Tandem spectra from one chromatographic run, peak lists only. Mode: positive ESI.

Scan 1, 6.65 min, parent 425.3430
      m/z       int
-------------------
  64.0524        22
  69.0706        26
  81.0705        68
  89.0602        51
  95.0860       100
 107.0860        31
 109.1015        65
 121.1015        38
 123.1171        49
 133.1012        25
 135.1169        30
 137.1327        76
 147.1169        24
 161.1325        25

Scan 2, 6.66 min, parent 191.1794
      m/z       int
-------------------
  55.0548        10
  69.0705        25
  81.0703        14
  83.0860        18
  93.0702        23
  95.0859        83
  97.1015        12
 107.0858        49
 109.1014        44
 121.1013        89
 123.1170         7
 135.1168        74
 149.1325        24
 191.1793       100

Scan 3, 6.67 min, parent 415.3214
      m/z       int
-------------------
  81.0704        62
  95.0859       100
 107.0858        59
 109.1015        73
 121.1014        56
 133.1011        50
 135.1168        84
 147.1168        55
 149.1324        55
 159.1166        65
 173.1325        54
 177.1274        50
 191.1432        85
 205.1583        41

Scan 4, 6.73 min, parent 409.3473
      m/z       int
-------------------
  81.0704        58
  95.0859        79
 107.0859        63
 109.1015        49
 121.1014        50
 135.1169        48
 147.1169        44
 149.1325       100
 163.1481        94
 187.1482        51
 189.1638        43
 215.1794        43
 255.2106        53
 409.3470        48

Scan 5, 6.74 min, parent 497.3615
      m/z       int
-------------------
  81.0704        21
  95.0860        37
 107.0857        22
 109.1015        30
 119.0858        30
 121.1014        28
 133.1012        26
 135.1169        28
 187.1483        26
 191.1795        36
 201.1638        73
 203.1797        21
 313.2143        24
 497.3615       100

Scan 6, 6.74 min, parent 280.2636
      m/z       int
-------------------
  55.0550        20
  57.0706        19
  67.0549        62
  69.0705        49
  81.0704       100
  83.0860        46
  95.0859        95
  97.1016        30
 107.0859        18
 109.1015        57
 121.1013        18
 123.1170        28
 135.1169        17
 245.2263        20

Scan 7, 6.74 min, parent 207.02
      m/z       int
-------------------
 107.0858         4
 115.9644       100
 133.1014         4
 133.9748        24
 135.1169        11
 147.1170         4
 189.1640         8

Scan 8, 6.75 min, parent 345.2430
      m/z       int
-------------------
  81.0704        22
  91.0547        17
  95.0860        36
 105.0703        44
 109.1015        21
 123.1171        38
 133.1014       100
 183.1171        17
 197.1327        17
 211.1483        21
 239.1796        35
 257.1899        21
 267.2109        30
 285.2215        36

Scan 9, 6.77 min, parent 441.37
      m/z       int
-------------------
  60.0451        29
  69.0704        39
  81.0704        71
  83.0860        29
  95.0859       100
 107.0858        48
 109.1014        78
 121.1013        55
 123.1169        45
 135.1168        45
 137.1324        41
 149.1324        43
 163.1480        84
 191.1794        37

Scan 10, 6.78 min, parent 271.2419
      m/z       int
-------------------
  81.0703        48
  95.0859        48
 107.0858        29
 109.1014        52
 121.1013        53
 123.1169        45
 147.1167        26
 149.1324        37
 161.1323        29
 175.1479        29
 189.1636        54
 201.1637        28
 215.1794        29
 271.2416       100

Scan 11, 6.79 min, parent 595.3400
      m/z       int
-------------------
 480.2164        22
 494.2316         6
 495.2406        35
 496.2470        22
 497.2525         4
 511.2718        74
 512.2752        12
 513.2524         6
 513.2859         6
 529.2826       100
 530.2858        17
 531.2980        48
 532.3013         8
 571.3265         5

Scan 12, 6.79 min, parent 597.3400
      m/z       int
-------------------
 481.2206        13
 482.2133        19
 496.2416        20
 497.2389        35
 498.2440        22
 512.2748        33
 513.2681        74
 514.2692        17
 515.2473         7
 530.2862        44
 531.2795       100
 532.2958        27
 533.2951        46
 534.2964         7

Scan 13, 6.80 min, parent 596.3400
      m/z       int
-------------------
 480.2175        24
 481.2206        13
 482.2141         8
 495.2407        39
 496.2466        39
 497.2438        21
 511.2724        73
 512.2755        44
 513.2688        35
 529.2834       100
 530.2866        54
 531.2914        69
 532.3020        25
 533.2958        16

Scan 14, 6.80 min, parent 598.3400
      m/z       int
-------------------
 482.2144        26
 483.2154        12
 496.2332         8
 497.2377        38
 498.2431        41
 499.2452        17
 513.2693        72
 514.2713        49
 515.2708        21
 531.2803       100
 532.2827        69
 533.2920        59
 534.2979        32
 535.2966         8

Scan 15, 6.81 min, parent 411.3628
      m/z       int
-------------------
  81.0705        59
  95.0861       100
 107.0860        70
 109.1016        65
 121.1015        62
 135.1170        55
 149.1327        51
 161.1326        38
 163.1482        77
 175.1481        40
 177.1640        39
 189.1640        63
 203.1797        47
 229.1953        40

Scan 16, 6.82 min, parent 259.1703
      m/z       int
-------------------
  81.0707         4
 107.0863         7
 119.0862         6
 131.0862         6
 143.0861         7
 145.1018         9
 157.1018        11
 171.1176        16
 175.1125         4
 185.1334         5
 213.1647       100
 214.1681        10
 231.1751         7
 259.1705        13

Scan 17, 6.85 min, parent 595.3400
      m/z       int
-------------------
  63.9310         7
 480.2181        23
 481.2212         4
 494.2328         7
 495.2416        35
 496.2484        23
 511.2730        86
 512.2756        12
 513.2850         6
 529.2836       100
 530.2867        17
 531.2988        43
 532.3026         7
 571.3298         4

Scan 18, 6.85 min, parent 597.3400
      m/z       int
-------------------
  64.0509         9
 481.2190        11
 482.2143        24
 496.2422        24
 497.2397        38
 498.2442        19
 512.2757        35
 513.2689        84
 514.2745        16
 530.2864        46
 531.2805       100
 532.2953        34
 533.2953        48
 534.2965         9

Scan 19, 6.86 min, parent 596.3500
      m/z       int
-------------------
 480.2198        29
 481.2229        13
 482.2167         8
 495.2426        45
 496.2486        40
 497.2486        21
 511.2742        83
 512.2777        44
 513.2712        36
 529.2855       100
 530.2887        55
 531.2937        68
 532.3044        26
 533.2979        20

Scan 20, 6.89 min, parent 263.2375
      m/z       int
-------------------
  67.0550        66
  69.0706        20
  81.0705       100
  83.0861        23
  93.0704        23
  95.0861        94
 107.0860        17
 109.1016        53
 121.1015        22
 123.1172        27
 133.1014        17
 135.1171        16
 245.2269        20
 263.2371        23

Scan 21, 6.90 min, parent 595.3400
      m/z       int
-------------------
 465.2669         8
 467.2814         7
 480.2173        19
 494.2324         7
 495.2407        34
 496.2473        25
 511.2721        73
 512.2739        12
 513.2544         6
 513.2829         7
 529.2829       100
 530.2856        19
 531.2986        47
 532.2993         7

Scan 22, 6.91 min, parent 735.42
      m/z       int
-------------------
 181.0711         5
 193.0862         7
 253.0797         6
 441.2363        15
 457.2316       100
 458.2352        12
 513.2584         5
 514.2642         5
 679.3560        11
 735.4194        43

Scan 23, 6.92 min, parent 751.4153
      m/z       int
-------------------
 167.0553        14
 181.0712        12
 239.0640        18
 253.0800        12
 399.1898        26
 441.2371        32
 457.2335       100
 458.2024        12
 485.2267        13
 500.2495        30
 675.3625        36
 676.3698        24
 703.3953        43
 718.4156        20

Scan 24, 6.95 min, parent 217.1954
      m/z       int
-------------------
  81.0705        25
  95.0861        39
 105.0704        15
 107.0860        30
 109.1017        39
 119.0860        16
 121.1016        42
 123.1171        16
 133.1015        21
 135.1171        36
 147.1171        35
 161.1328        50
 175.1485        18
 217.1955       100

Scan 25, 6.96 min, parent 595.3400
      m/z       int
-------------------
 262.0863        24
 280.0972        24
 294.0768        44
 449.2359        22
 450.2436        25
 451.2526        27
 457.2620        25
 465.2673        95
 467.2836       100
 495.2400        32
 496.2473        24
 511.2722        83
 529.2838        99
 531.2985        65

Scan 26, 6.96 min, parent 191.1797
      m/z       int
-------------------
  55.0550         6
  69.0706        24
  81.0705        12
  83.0862        14
  93.0704        21
  95.0861        65
  97.1017        11
 107.0860        39
 109.1016        35
 121.1016        71
 123.1172         7
 135.1171        63
 149.1327        16
 191.1797       100

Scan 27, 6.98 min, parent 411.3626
      m/z       int
-------------------
  81.0704        42
  93.0704        26
  95.0860        89
 107.0859        58
 109.1015        51
 121.1014        60
 135.1168        38
 149.1326        62
 161.1325        31
 163.1482       100
 175.1483        31
 177.1638        43
 189.1638        47
 203.1795        39

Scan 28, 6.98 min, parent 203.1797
      m/z       int
-------------------
  69.0705        10
  81.0704        12
  93.0704         7
  95.0860        33
 105.0703        22
 107.0859        21
 109.1015        28
 119.0858        36
 121.1014        18
 133.1013        56
 147.1169        60
 161.1326        28
 175.1482         8
 203.1796       100

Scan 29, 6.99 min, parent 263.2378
      m/z       int
-------------------
  67.0550        69
  69.0707        23
  81.0706       100
  83.0863        18
  93.0706        22
  95.0862        95
 107.0862        18
 109.1018        55
 119.0861        15
 121.1018        21
 123.1173        25
 133.1016        19
 245.2274        18
 263.2375        22

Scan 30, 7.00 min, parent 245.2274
      m/z       int
-------------------
  67.0551        37
  81.0707        59
  93.0706        47
  95.0863        67
 107.0862        40
 119.0861        41
 121.1018        65
 133.1017        73
 147.1174        54
 149.1330        37
 161.1330        85
 163.1486        45
 175.1489        52
 245.2272       100

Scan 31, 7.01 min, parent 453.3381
      m/z       int
-------------------
  95.0863        98
 107.0862        96
 109.1018        87
 119.0861        81
 121.1017        89
 133.1017        74
 145.1017        54
 149.1332        57
 175.1487        59
 177.1644        54
 187.1489        69
 189.1643        51
 201.1644       100
 311.2379        60

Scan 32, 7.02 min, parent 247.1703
      m/z       int
-------------------
  93.0706        14
  95.0863        22
 105.0705        13
 107.0863        21
 119.0862        33
 121.1018        13
 131.0860        15
 133.1018        51
 145.1017        25
 147.1173        13
 159.1174        32
 173.1331        18
 177.0917        37
 201.1645       100

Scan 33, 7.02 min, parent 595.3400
      m/z       int
-------------------
  63.9690        13
 245.0479        11
 261.0786        17
 262.0865        24
 280.0973        22
 281.1050        14
 294.0767        42
 449.2360        65
 450.2405        21
 451.2522        22
 463.2520        12
 465.2682        37
 467.2838       100
 468.2884        15

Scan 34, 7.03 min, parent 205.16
      m/z       int
-------------------
  93.0706        11
  95.0861        16
 107.0861        33
 109.1017        13
 113.9642        22
 119.0860        12
 121.1016        29
 135.1172        18
 149.0965        12
 149.1328        16
 163.1120       100
 163.1484        13
 187.1484        12
 205.1593        22

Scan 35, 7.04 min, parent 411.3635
      m/z       int
-------------------
  81.0705        39
  93.0705        27
  95.0861       100
 107.0860        65
 109.1016        49
 121.1015        57
 135.1171        40
 149.1326        51
 161.1326        28
 163.1484        89
 175.1483        29
 177.1640        28
 189.1641        45
 203.1797        32

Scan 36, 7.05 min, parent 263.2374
      m/z       int
-------------------
  57.0707        16
  67.0550        63
  69.0707        24
  81.0706       100
  83.0862        21
  93.0705        23
  95.0861        90
 107.0861        21
 109.1017        55
 121.1016        24
 123.1172        26
 133.1015        19
 245.2267        19
 263.2374        18

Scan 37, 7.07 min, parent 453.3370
      m/z       int
-------------------
  81.0704       100
  95.0861        68
 107.0859        80
 109.1016        54
 119.0859        48
 121.1015        79
 133.1014        96
 135.1170        50
 147.1170        48
 159.1169        53
 175.1482        94
 187.1482        76
 201.1639        96
 295.2424        89

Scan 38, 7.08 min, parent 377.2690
      m/z       int
-------------------
  67.0549        78
  69.0705        36
  79.0548        68
  81.0704        90
  89.0602        51
  93.0703       100
  95.0860        84
 105.0702        32
 107.0859        69
 109.1015        35
 121.1014        71
 133.1013        31
 135.1170        62
 149.1326        41

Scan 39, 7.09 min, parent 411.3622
      m/z       int
-------------------
  81.0704        49
  95.0859       100
 107.0858        65
 109.1014        57
 119.0857        29
 121.1013        60
 123.1169        32
 135.1169        40
 147.1168        33
 149.1325        50
 161.1324        34
 163.1481        71
 175.1481        30
 189.1638        33

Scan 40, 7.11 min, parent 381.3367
      m/z       int
-------------------
  57.0707        32
  67.0549        51
  69.0706        57
  71.0498        76
  81.0705        89
  83.0861        49
  95.0860       100
  97.0652        88
  97.1016        36
 107.0859        28
 109.1015        54
 121.1014        34
 135.1170        28
 363.3265        29

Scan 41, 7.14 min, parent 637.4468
      m/z       int
-------------------
  81.0703        38
  93.0702        38
  95.0858        71
  97.0651       100
 107.0858        47
 119.0858        58
 121.1012        72
 133.1010        56
 145.1012        73
 157.1007        38
 159.1169        65
 163.1114        37
 213.1636        53
 313.2159        42

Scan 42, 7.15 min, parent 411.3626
      m/z       int
-------------------
  81.0705        59
  95.0860       100
 107.0860        54
 109.1016        80
 119.0858        45
 121.1015        63
 133.1013        43
 135.1170        73
 147.1169        44
 163.1481        51
 175.1483        39
 189.1640        54
 215.1795        50
 229.1952        73

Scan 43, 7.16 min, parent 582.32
      m/z       int
-------------------
  57.0700        12
 311.0913        20
 419.1851         6
 435.1751         6
 437.1959       100
 438.1995        56
 465.1907        16
 466.1936         8
 537.3217        26
 538.3245        17
 545.2904        25
 546.2936        20
 563.3007        48
 564.3040        41

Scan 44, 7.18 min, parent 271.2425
      m/z       int
-------------------
  81.0705        33
  95.0860        52
 107.0859        25
 109.1015        44
 121.1015        29
 135.1170        26
 147.1169        29
 149.1326        31
 161.1326        41
 163.1482        26
 175.1483        40
 201.1639        30
 215.1796        28
 271.2421       100

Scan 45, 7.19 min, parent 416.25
      m/z       int
-------------------
 165.0548       100
 166.0582        14
 189.1639         6
 191.1797        12

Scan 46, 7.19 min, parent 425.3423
      m/z       int
-------------------
  69.0705        26
  81.0704        34
  95.0859        55
 107.0859        32
 109.1015        33
 121.1014        27
 123.1170        23
 135.1169        21
 137.1325        25
 149.1325        18
 161.1325        19
 163.1482        19
 217.1591        19
 425.3417       100

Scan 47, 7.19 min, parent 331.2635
      m/z       int
-------------------
  67.0549        16
  81.0704        34
  93.0703        20
  95.0860        43
 105.0704        12
 107.0859        45
 109.1015        37
 121.1014        26
 123.1171        33
 135.1169        24
 147.1169        16
 149.1325        65
 161.1324        24
 163.1481       100

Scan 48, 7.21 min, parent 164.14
      m/z       int
-------------------
  72.9378        18
  90.9483         7
 107.0861         3
 113.9641        69
 131.9745        17
 164.1436       100

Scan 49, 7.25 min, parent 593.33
      m/z       int
-------------------
  63.9757         4
 478.2032        26
 492.2180         8
 493.2263        28
 494.2323        14
 509.2579        74
 510.2612        14
 511.2392         8
 511.2749         6
 527.2689       100
 528.2720        19
 529.2844        52
 530.2874         8
 569.3130         5

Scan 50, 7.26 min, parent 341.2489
      m/z       int
-------------------
  93.0706        14
  95.0863        33
 105.0706         9
 107.0862       100
 109.1019        20
 119.0862        15
 121.1018        61
 133.1018         9
 147.1173         9
 161.1330         9
 173.1331        11
 175.1488        18
 187.1488        28
 295.2431        26

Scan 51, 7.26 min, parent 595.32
      m/z       int
-------------------
 479.2055        12
 480.1995        23
 493.2231        10
 494.2264        19
 495.2246        30
 496.2296        16
 510.2613        34
 511.2545        77
 512.2530        16
 513.2344        14
 528.2725        42
 529.2658       100
 530.2793        28
 531.2808        49

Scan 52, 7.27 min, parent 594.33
      m/z       int
-------------------
 478.2029        32
 479.2047        13
 480.2006        11
 493.2253        27
 494.2320        26
 495.2299        13
 509.2580        70
 510.2615        40
 511.2518        40
 527.2689       100
 528.2723        56
 529.2772        69
 530.2873        27
 531.2813        19

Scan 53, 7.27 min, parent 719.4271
      m/z       int
-------------------
  94.0271         1
 163.0484         1
 301.1792         1
 344.2211         1
 370.2003         7
 441.2376        19
 442.2412         3
 719.4267       100

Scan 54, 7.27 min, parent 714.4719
      m/z       int
-------------------
 107.0495         4
 141.0663        17
 159.0770       100
 307.1299        53
 325.1406         5

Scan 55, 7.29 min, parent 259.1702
      m/z       int
-------------------
 107.0862         8
 119.0863         7
 131.0863         7
 133.1016         4
 143.0860         9
 145.1016         9
 157.1016        11
 171.1175        17
 177.0914         5
 185.1330         7
 213.1646       100
 214.1680        10
 231.1755         5
 259.1703        14

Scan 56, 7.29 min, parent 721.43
      m/z       int
-------------------
  94.0269         5
 163.0483         4
 302.1834         2
 370.2003        10
 371.2046        11
 372.2082         2
 441.2375        24
 442.2411        35
 443.2431         9
 721.4329       100

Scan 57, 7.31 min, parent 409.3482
      m/z       int
-------------------
  81.0705        31
  95.0860       100
  99.0808        85
 107.0859        46
 109.1015        59
 121.1014        45
 135.1169        40
 145.1011        32
 147.1169        38
 173.1329        31
 175.1481        28
 187.1482        39
 189.1637        30
 201.1639        33

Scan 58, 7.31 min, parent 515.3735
      m/z       int
-------------------
  63.9351        26
  95.0860        34
 119.0856        25
 133.1013        32
 135.1169        27
 147.1169        28
 187.1483        29
 189.1638       100
 201.1637        75
 203.1796        40
 205.1587        36
 373.2738        28
 399.2891        28
 469.3680        98

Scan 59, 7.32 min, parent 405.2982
      m/z       int
-------------------
  69.0704        15
  81.0703        17
  95.0858        16
 105.0702         7
 107.0858         7
 109.1013        16
 121.1011         7
 123.1172         7
 149.0963        18
 150.0992        14
 159.1170         6
 173.1327         8
 212.1197         6
 405.3010       100

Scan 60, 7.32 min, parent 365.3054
      m/z       int
-------------------
  55.0550        37
  57.0707        29
  67.0550        67
  69.0706        72
  79.0549        36
  81.0705       100
  83.0862        66
  93.0705        74
  95.0861        98
  97.1018        53
 107.0861        62
 109.1016        58
 121.1015        85
 135.1171        58

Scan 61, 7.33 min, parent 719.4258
      m/z       int
-------------------
  94.0267         1
 370.1988         8
 441.2368        20
 442.2380         2
 719.4249       100

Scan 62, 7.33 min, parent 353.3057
      m/z       int
-------------------
  55.0550        35
  57.0707        76
  67.0550        57
  69.0706        79
  71.0862        49
  81.0705        98
  83.0861        65
  93.0704        33
  95.0860       100
  97.1017        53
 109.1015        48
 119.0858        37
 121.1015        53
 135.1170        38

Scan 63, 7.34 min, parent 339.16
      m/z       int
-------------------
 159.0117        21
 167.0167        17
 169.0326        20
 171.0118        22
 172.9910        28
 173.0271        17
 176.9858        59
 185.0277        16
 187.0066        39
 189.0063        19
 191.0016       100
 201.0220        17
 205.0173        26
 227.0380        21

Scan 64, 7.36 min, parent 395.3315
      m/z       int
-------------------
  57.0707        16
  63.9371        13
  69.0706       100
  70.0740         7
  81.0704        11
  83.0861        25
  95.0858         8
 107.0859         6
 109.1013         5
 211.1478         6
 213.1645         6
 251.1801         8
 253.1962         6
 293.2264         6

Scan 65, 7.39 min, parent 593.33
      m/z       int
-------------------
 245.0483        25
 279.0901        39
 430.1823        20
 432.1958        14
 445.2072        22
 447.2216       100
 448.2277        49
 449.2375        37
 461.2375        16
 463.2538        61
 465.2706        75
 509.2575        15
 527.2700        23
 529.2862        21

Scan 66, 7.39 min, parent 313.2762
      m/z       int
-------------------
  55.0554         9
  57.0347        32
  57.0711       100
  67.0554        14
  69.0710        17
  71.0867        72
  81.0711        22
  83.0867        21
  85.1024        43
  89.0609         6
  95.0867        39
  97.1024        10
 109.1023        19
 313.2771        10

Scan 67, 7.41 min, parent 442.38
      m/z       int
-------------------
  81.0712        55
  93.0712        30
  95.0868       100
 107.0868        52
 109.1025        78
 121.1025        78
 123.1181        29
 133.1025        40
 135.1181        46
 137.1337        33
 147.1182        32
 149.1339        33
 177.1654        61
 189.1658        31

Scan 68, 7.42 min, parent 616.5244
      m/z       int
-------------------
  69.0709        34
  81.0709        57
  95.0865        15
 100.0515        22
 112.0515         5
 137.1333         4
 274.2545        15
 344.2717       100
 345.2752        10
 356.2721         6
 480.3977        13
 616.5239        17

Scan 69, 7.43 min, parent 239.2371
      m/z       int
-------------------
  55.0550        16
  57.0706       100
  67.0549        32
  69.0705        21
  71.0862        62
  81.0704        38
  83.0861        25
  85.1017        22
  95.0860        60
  97.1017        10
 109.1015        20
 123.1170         4

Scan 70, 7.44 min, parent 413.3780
      m/z       int
-------------------
  57.0706        48
  69.0705        59
  71.0861        45
  81.0703        74
  83.0860        42
  95.0859        89
 105.0702        45
 107.0858        48
 109.1013        59
 121.1012        41
 133.1012        46
 159.1167       100
 173.1325        42
 395.3682        43

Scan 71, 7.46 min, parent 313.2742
      m/z       int
-------------------
  55.0550         8
  57.0343        30
  57.0707       100
  63.9705        13
  67.0550        13
  69.0706        17
  71.0863        68
  81.0705        21
  83.0861        18
  85.1018        44
  95.0860        35
  97.1017        10
 109.1016        18
 313.2766         9

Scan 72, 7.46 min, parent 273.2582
      m/z       int
-------------------
  69.0706        44
  81.0705        55
  95.0861       100
 107.0860        57
 109.1017        95
 121.1016        81
 123.1172        59
 135.1170        57
 149.1327        69
 163.1484        71
 177.1641        53
 189.1639        31
 203.1798        32
 273.2577        44

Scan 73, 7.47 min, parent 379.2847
      m/z       int
-------------------
  55.0550        17
  67.0549        77
  69.0706        29
  79.0548        17
  81.0705       100
  83.0861        19
  91.0547        10
  93.0704        24
  95.0860        91
 107.0860        17
 109.1015        44
 121.1015        16
 123.1171        18
 133.1014        11

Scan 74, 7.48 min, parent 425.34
      m/z       int
-------------------
  69.0705        49
  81.0705        56
  95.0860       100
 107.0859        64
 109.1015        92
 119.0858        41
 121.1014        73
 123.1170        42
 133.1014        48
 135.1169        58
 147.1169        45
 149.1325        52
 161.1326        45
 203.1796        51

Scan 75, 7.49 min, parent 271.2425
      m/z       int
-------------------
  67.0550        23
  81.0705        32
  95.0861        43
 105.0704        23
 107.0860        24
 109.1017        89
 119.0860        23
 121.1016        26
 149.1328        75
 161.1328        29
 163.1484        39
 175.1485        35
 215.1797        29
 271.2424       100

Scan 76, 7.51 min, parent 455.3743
      m/z       int
-------------------
  57.0706        71
  67.0549        37
  69.0705        61
  71.0862        56
  81.0704        78
  83.0861        69
  85.1017        33
  95.0860       100
  97.1016        53
 107.0859        38
 109.1015        61
 121.1014        61
 135.1169        46
 149.1325        31

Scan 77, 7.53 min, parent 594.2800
      m/z       int
-------------------
 447.2188         5
 460.2264        15
 461.2330        17
 462.2389         7
 492.2574         4
 505.2215        10
 533.2573       100
 534.2601        63
 535.2641         6
 594.2817        54

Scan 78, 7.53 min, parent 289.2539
      m/z       int
-------------------
  69.0707        41
  81.0707        61
  83.0862        29
  95.0863        77
 109.0655        44
 109.1018        62
 111.0811        33
 121.1018        45
 123.1174        67
 135.1174        41
 137.0966       100
 137.1330        34
 149.1330        48
 289.2534        37

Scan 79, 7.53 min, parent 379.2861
      m/z       int
-------------------
  55.0551        15
  64.0556        16
  67.0551        76
  69.0708        27
  79.0551        16
  81.0707       100
  83.0863        25
  93.0707        24
  95.0863        94
 107.0863        23
 109.1018        48
 121.1016        19
 123.1175        23
 133.1019        15

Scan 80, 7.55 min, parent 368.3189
      m/z       int
-------------------
  62.0611        15
  87.0451         7
 104.0716         6
 308.2968       100
 309.3009        11

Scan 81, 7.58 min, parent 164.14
      m/z       int
-------------------
  72.9379        18
  90.9484         7
 107.0861         7
 113.9642        67
 131.9746        17
 164.1437       100

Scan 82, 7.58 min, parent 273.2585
      m/z       int
-------------------
  69.0706        27
  81.0706        26
  93.0705        13
  95.0862        34
 107.0861        28
 109.1017        31
 121.1017        24
 123.1172        16
 135.1172        19
 149.1328        46
 163.1485       100
 177.1642        12
 191.1798        13
 273.2583        15

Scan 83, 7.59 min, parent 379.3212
      m/z       int
-------------------
  55.0550        38
  67.0549        73
  69.0705        76
  79.0548        38
  81.0704        95
  83.0861        68
  93.0703        76
  95.0860       100
  97.1016        56
 107.0859        52
 109.1015        51
 121.1014        86
 133.1013        24
 135.1169        55

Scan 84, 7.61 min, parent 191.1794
      m/z       int
-------------------
  55.0549         6
  69.0705        26
  81.0703        17
  83.0860        15
  93.0702        22
  95.0859        70
  97.1016        10
 107.0858        40
 109.1014        52
 121.1013        70
 123.1168         8
 135.1168        83
 149.1325        33
 191.1795       100

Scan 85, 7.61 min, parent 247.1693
      m/z       int
-------------------
  93.0702        15
  95.0859        21
 105.0702        11
 107.0858        26
 119.0856        29
 121.1013        15
 131.0856        13
 133.1012        48
 145.1012        28
 147.1168        11
 159.1167        37
 173.1324        19
 177.0909        43
 201.1637       100

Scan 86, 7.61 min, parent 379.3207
      m/z       int
-------------------
  55.0549        40
  57.0706        27
  67.0549        72
  69.0705        76
  79.0548        39
  81.0704       100
  83.0860        67
  93.0703        75
  95.0859        97
  97.1015        52
 107.0858        52
 109.1014        50
 121.1013        81
 135.1168        50

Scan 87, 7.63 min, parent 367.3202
      m/z       int
-------------------
  55.0550        28
  57.0707        71
  67.0550        52
  69.0706        66
  71.0863        47
  81.0705        84
  83.0862        63
  85.1018        28
  93.0704        32
  95.0861       100
  97.1017        43
 109.1016        45
 121.1015        41
 135.1171        42

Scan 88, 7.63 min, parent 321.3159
      m/z       int
-------------------
  55.0550        39
  57.0707        43
  67.0550        39
  69.0706       100
  71.0863        25
  81.0705        70
  83.0862        81
  95.0861        79
  97.1017        74
 109.1016        47
 111.1173        30
 121.1015        34
 123.1172        23
 135.1172        28

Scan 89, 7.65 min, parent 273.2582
      m/z       int
-------------------
  69.0704        32
  81.0703        42
  95.0858        42
 107.0857        32
 109.1013        39
 121.1013        30
 123.1168        19
 135.1166        21
 147.1167        14
 149.1323        48
 161.1322        19
 163.1479       100
 203.1797        15
 273.2580        23

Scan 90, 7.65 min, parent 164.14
      m/z       int
-------------------
  72.9379        15
  90.9483         7
 107.0861         5
 113.9642        57
 131.9746        15
 164.1437       100

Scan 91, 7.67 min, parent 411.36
      m/z       int
-------------------
  69.0706        93
  81.0705        88
  83.0861        50
  95.0861       100
 107.0860        62
 109.1016        72
 121.1016        58
 133.1014        50
 135.1171        53
 147.1170        49
 159.1171        55
 161.1326        50
 163.1485        57
 393.3530        48

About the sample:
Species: Euphorbiaceae
Mass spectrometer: Q-Exactive Plus
Preparation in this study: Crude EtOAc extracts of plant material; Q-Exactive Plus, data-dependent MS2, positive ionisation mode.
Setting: New Caledonia
Extract: ethyl acetate
Method: Q-Exactive Plus, ddMS2, positive mode
Material: plant crude extract
Title: New Caledonian Euphorbiaceae part1
Accession: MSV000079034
